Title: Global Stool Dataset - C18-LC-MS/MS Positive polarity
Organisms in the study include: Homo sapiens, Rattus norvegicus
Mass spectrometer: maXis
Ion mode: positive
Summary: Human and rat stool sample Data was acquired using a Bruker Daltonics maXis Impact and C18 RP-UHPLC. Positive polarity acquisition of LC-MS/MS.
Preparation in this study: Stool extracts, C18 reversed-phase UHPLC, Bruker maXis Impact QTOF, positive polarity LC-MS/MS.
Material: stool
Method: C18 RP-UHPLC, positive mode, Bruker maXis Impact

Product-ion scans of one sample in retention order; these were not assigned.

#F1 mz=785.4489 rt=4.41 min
# DOMINANT [40-100%]
785.4480
# MINOR [0-10%]
133.0908 155.0757 156.0784 173.0877 177.1191 180.1101 199.1125 229.1624 264.1598 299.1849 483.2170 550.2407 783.4640

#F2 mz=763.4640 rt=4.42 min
# DOMINANT [40-100%]
111.0499 125.0667 133.0894 155.0764 180.1099 761.4238
# INTERMEDIATE [10-40%]
130.0896 136.0809 173.0880 177.1212 181.0555 213.1364 287.1554 303.0913 303.1833 349.2061 384.1182 386.1802 443.2416 457.2654 459.1740 761.3050

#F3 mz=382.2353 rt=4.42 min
# DOMINANT [40-100%]
180.1082
# INTERMEDIATE [10-40%]
107.0932 109.0708 111.0483 124.0817 133.0669 133.0896 137.0649 147.0501 173.0673 194.1213 215.0896 221.1047 225.1261 229.1098 257.1383 277.1027 321.1426 339.1532 366.1505 380.1275 380.1700

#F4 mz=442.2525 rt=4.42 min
# DOMINANT [40-100%]
180.1086 299.1511 300.1487 317.1620
# INTERMEDIATE [10-40%]
120.0858 136.0800 137.0670 138.0611 150.0617 164.0775 166.0929 173.1349 226.1541 243.1243 255.0756 283.1559 301.1572 315.1443 316.1520 318.1686 440.1890 442.2521

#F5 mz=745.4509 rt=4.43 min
# DOMINANT [40-100%]
745.4514
# MINOR [0-10%]
155.0787 166.0917 173.0888 173.1327 180.1088 208.1088 215.1473 741.4155 742.3083 742.4228 743.3298 743.4258

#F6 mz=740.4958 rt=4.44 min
# DOMINANT [40-100%]
133.0913 177.1189
# INTERMEDIATE [10-40%]
134.0957 180.1100 723.4651 724.4728 740.4929
# MINOR [0-10%]
131.0753 155.0778 166.0925 175.1014 215.1496 219.1302 221.1468 229.1727 265.1778 303.1815 309.2010 327.2148 401.1851 737.3842 738.3945

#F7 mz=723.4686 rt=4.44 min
# DOMINANT [40-100%]
133.0924 177.1191 180.1112
# INTERMEDIATE [10-40%]
120.0861 156.0791 166.0937 181.0567 198.0951 221.1440 228.1512 229.1615 235.1125 238.0895 296.0744 303.1817 392.1604 398.2734 399.1319 419.1942 510.3045 707.3458 721.3176

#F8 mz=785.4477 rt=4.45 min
# DOMINANT [40-100%]
785.4467
# MINOR [0-10%]
120.0843 133.0918 180.1074 181.1130 182.0894 197.1102 213.0934 227.1098 229.1642 236.1142 249.1338 303.1806 315.1540 324.2203 330.2153 350.1467 386.1353 458.2094 566.2266 783.3248 783.3575

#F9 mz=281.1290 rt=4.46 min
# DOMINANT [40-100%]
120.0863
# INTERMEDIATE [10-40%]
103.0594 107.0540 121.0894 145.0720 161.0666
# MINOR [0-10%]
105.0735 108.0562 133.0693 135.0949 159.0888 187.0855 239.1162 263.1152 281.1329

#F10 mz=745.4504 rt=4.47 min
# DOMINANT [40-100%]
745.4509
# INTERMEDIATE [10-40%]
742.4157
# MINOR [0-10%]
120.0847 159.0983 174.0655 180.1086 211.1540 229.1621 289.1241 309.1874 315.1487 369.1592 374.1777 422.1854 438.2144 440.2392 461.3220 548.2285 741.4266 742.2864 743.3306 743.4298

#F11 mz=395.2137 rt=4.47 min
# DOMINANT [40-100%]
254.1972 271.1316
# INTERMEDIATE [10-40%]
116.0749 120.0856 141.1073 171.1205 197.1742 209.1742 212.1165 226.1324 272.1388 287.1779
# MINOR [0-10%]
124.0807 126.0953 164.0761 198.1342 215.1871 237.1719 268.1988 305.1875 333.1831 395.2106

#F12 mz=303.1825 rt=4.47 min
# DOMINANT [40-100%]
180.1092
# INTERMEDIATE [10-40%]
106.0712 108.0854 120.0844 121.0918 124.0815 133.0712 138.0977 162.0991 166.0921 181.1135 243.1239 244.1278 245.1311 245.1771
# MINOR [0-10%]
145.0700 153.0735 163.0401 181.0540 189.1097 227.1237 257.1363
